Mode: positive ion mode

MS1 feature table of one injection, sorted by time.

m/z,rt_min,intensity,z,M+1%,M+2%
275.211,10.62,2.4e1,-,-,-
369.148,10.62,2.4e1,-,-,-
764.445,10.62,2.3e1,-,-,-
1152.666,10.63,4.5e1,-,-,-
309.213,10.63,3.0e1,-,-,-
649.229,10.63,1.6e1,-,-,-
468.312,10.64,5.3e1,-,-,-
1152.651,10.64,5.2e1,1,53,-
468.319,10.66,4.9e1,-,-,-
130.972,10.67,3.6e1,-,-,-
469.149,10.67,1.9e1,-,-,-
458.272,10.68,3.0e1,-,-,-
432.223,10.70,2.7e1,-,-,-
275.206,10.70,1.7e1,-,-,-
141.964,10.71,4.2e1,-,-,-
186.964,10.71,3.8e1,-,-,-
993.609,10.71,1.8e1,-,-,-
540.310,10.71,4.2e1,-,-,-
286.121,10.71,2.2e1,-,-,-
572.246,10.71,1.9e1,-,-,-
412.220,10.72,3.7e1,1,27,-
521.332,10.73,4.2e1,-,-,-
545.288,10.73,2.9e1,2,59,-
277.620,10.73,2.1e1,-,-,-
452.248,10.74,5.8e1,1,33,-
240.107,10.74,1.8e1,-,-,-
617.251,10.75,4.2e1,-,-,-
286.623,10.75,3.4e1,2,50,-
546.292,10.75,2.9e1,2,54,-
184.987,10.75,1.9e1,-,-,-
128.956,10.77,3.6e1,-,-,-
182.975,10.78,2.4e1,-,-,-
186.965,10.79,4.9e1,-,-,-
158.008,10.79,2.3e1,-,-,-
110.020,10.80,4.1e1,-,-,-
141.005,10.80,1.8e1,-,-,-
775.445,10.80,1.6e1,-,-,-
100.511,10.81,3.4e1,-,-,-
112.520,10.82,1.7e1,-,-,-
521.272,10.83,4.9e1,-,-,-
141.970,10.85,5.1e1,-,-,-
184.994,10.86,2.8e1,-,-,-
521.280,10.87,4.5e1,-,-,-
241.891,10.87,1.9e1,-,-,-
143.967,10.88,2.2e1,-,-,-
143.964,10.89,2.0e1,-,-,-
1046.547,10.93,2.0e1,-,-,-
111.522,10.95,2.7e1,-,-,-
335.257,10.95,2.7e1,-,-,-
335.265,10.96,2.9e1,-,-,-
115.967,10.96,2.6e1,-,-,-
595.298,10.97,6.7e1,1,42,-
184.989,10.97,3.3e1,-,-,-
617.276,10.97,1.9e1,-,-,-
141.963,10.98,5.1e1,-,-,-
333.142,10.98,2.9e1,-,-,-
141.001,10.98,1.7e1,-,-,-
351.156,10.98,3.2e1,-,-,-
331.142,10.98,3.1e1,-,-,-
259.210,10.99,2.2e1,-,-,-
1016.566,11.00,2.6e1,-,-,-
111.520,11.00,2.2e1,-,-,-
649.203,11.00,1.6e1,-,-,-
494.335,11.02,2.7e1,-,-,-
186.963,11.03,3.8e1,-,-,-
432.894,11.03,2.1e1,-,-,-
184.993,11.04,3.4e1,-,-,-
430.898,11.04,2.3e1,-,-,-
1017.554,11.04,1.6e1,-,-,-
100.509,11.05,2.5e1,-,-,-
241.895,11.05,1.7e1,-,-,-
337.281,11.06,1.9e1,-,-,-
154.995,11.10,1.8e1,-,-,-
130.971,11.11,2.8e1,-,-,-
158.006,11.11,1.9e1,-,-,-
527.251,11.12,4.2e1,-,-,-
1009.510,11.12,2.5e1,-,-,-
140.998,11.12,1.7e1,-,-,-
527.245,11.13,3.8e1,-,-,-
561.181,11.14,2.4e1,-,-,-
335.262,11.14,1.9e1,-,-,-
558.178,11.15,3.4e1,-,-,-
112.519,11.15,1.7e1,-,-,-
559.179,11.15,2.6e1,-,-,-
143.962,11.18,1.8e1,-,-,-
141.985,11.20,2.9e1,-,-,-
291.203,11.20,6.8e1,-,-,-
184.992,11.20,2.7e1,-,-,-
337.283,11.22,7.0e1,-,-,-
158.009,11.24,1.8e1,-,-,-
289.631,11.24,1.7e1,-,-,-
412.220,11.25,2.8e1,1,39,-
1014.825,11.25,2.5e1,-,-,-
1353.068,11.25,1.6e1,-,-,-
619.267,11.26,3.4e1,-,-,-
288.630,11.26,2.4e1,-,-,-
115.966,11.26,2.3e1,-,-,-
287.632,11.26,3.2e1,-,-,-
1014.808,11.26,2.0e1,-,-,-
452.248,11.27,6.5e1,-,-,-
412.217,11.27,3.3e1,1,33,-
1015.067,11.27,1.9e1,-,-,-
1019.052,11.27,1.6e1,-,-,-
632.204,11.28,6.6e1,-,-,-
596.324,11.28,4.9e1,-,-,-
139.990,11.28,3.2e1,-,-,-
620.274,11.28,2.3e1,-,-,-
287.636,11.28,2.2e1,-,-,-
596.315,11.29,4.9e1,-,-,-
240.105,11.29,2.6e1,-,-,-
115.970,11.29,2.1e1,-,-,-
562.290,11.29,2.1e1,-,-,-
288.637,11.30,2.2e1,2,59,-
561.279,11.31,5.0e1,-,-,-
568.241,11.34,4.6e1,-,-,-
286.122,11.35,2.8e1,-,-,-
543.285,11.35,2.6e1,-,-,-
140.995,11.35,2.0e1,-,-,-
547.362,11.35,1.9e1,-,-,-
569.249,11.36,4.3e1,-,-,-
261.226,11.37,7.1e1,-,-,-
141.967,11.37,3.5e1,-,-,-
243.215,11.37,3.0e1,-,-,-
112.519,11.37,1.8e1,-,-,-
440.289,11.37,2.0e1,-,-,-
241.890,11.37,1.9e1,-,-,-
337.279,11.38,5.8e1,-,-,-
263.240,11.38,3.9e1,-,-,-
696.429,11.39,5.9e1,-,-,-
355.289,11.39,5.6e1,1,25,-
186.964,11.39,3.2e1,-,-,-
732.319,11.40,2.6e1,-,-,-
546.374,11.41,5.5e1,-,-,-
560.387,11.41,4.3e1,-,-,-
115.968,11.41,1.9e1,-,-,-
483.337,11.42,2.2e1,-,-,-
701.380,11.42,6.8e1,-,-,-
184.991,11.42,2.8e1,-,-,-
403.157,11.42,2.6e1,-,-,-
600.184,11.42,2.5e1,-,-,-
211.046,11.43,2.3e1,-,-,-
158.969,11.44,6.7e1,-,-,-
1068.440,11.44,2.0e1,-,-,-
1031.485,11.44,1.8e1,-,-,-
282.098,11.44,1.8e1,-,-,-
229.055,11.45,6.1e1,-,-,-
560.183,11.45,4.7e1,-,-,-
562.187,11.45,3.3e1,-,-,-
281.095,11.45,2.4e1,-,-,-
217.200,11.45,1.7e1,-,-,-
559.179,11.46,6.9e1,-,-,-
1065.444,11.46,5.1e1,1,60,-
275.208,11.46,3.8e1,-,-,-
533.219,11.46,3.7e1,2,43,-
392.192,11.46,3.6e1,-,-,-
500.279,11.46,3.4e1,-,-,-
260.217,11.46,3.3e1,-,-,-
1064.429,11.46,3.3e1,-,-,-
1038.461,11.46,2.8e1,-,-,-
247.065,11.46,2.6e1,-,-,-
534.222,11.47,4.4e1,-,-,-
563.191,11.47,4.2e1,-,-,-
1063.451,11.47,3.7e1,-,-,-
467.136,11.47,3.6e1,-,-,-
1036.486,11.47,3.3e1,1,88,103
991.511,11.47,3.1e1,-,-,-
410.201,11.47,3.0e1,-,-,-
600.196,11.47,2.9e1,-,-,-
532.224,11.47,2.6e1,-,-,-
561.191,11.48,7.4e1,-,-,-
471.155,11.48,5.2e1,-,-,-
1035.470,11.48,2.8e1,-,-,-
473.165,11.48,2.3e1,-,-,-
528.262,11.48,3.2e1,-,-,-
182.968,11.48,2.1e1,-,-,-
500.288,11.49,2.8e1,-,-,-
540.762,11.50,4.4e1,-,-,-
1077.509,11.50,2.4e1,-,-,-
526.283,11.51,3.8e1,2,58,-
525.793,11.51,3.5e1,-,-,-
576.265,11.51,2.6e1,-,-,-
1050.568,11.51,1.7e1,-,-,-
278.632,11.52,2.2e1,-,-,-
808.480,11.52,1.7e1,-,-,-
632.199,11.53,3.9e1,-,-,-
541.766,11.53,2.9e1,-,-,-
502.331,11.53,2.4e1,-,-,-
558.298,11.53,2.3e1,-,-,-
288.633,11.53,6.9e1,-,-,-
619.258,11.53,5.4e1,1,32,-
240.104,11.53,3.6e1,-,-,-
806.973,11.53,2.9e1,-,-,-
1122.602,11.53,2.6e1,-,-,-
289.634,11.53,2.5e1,2,36,-
562.286,11.53,2.4e1,-,-,-
128.954,11.53,2.0e1,-,-,-
523.658,11.53,2.0e1,-,-,-
546.800,11.54,6.5e1,-,-,-
637.213,11.54,4.4e1,-,-,-
549.807,11.54,2.7e1,-,-,-
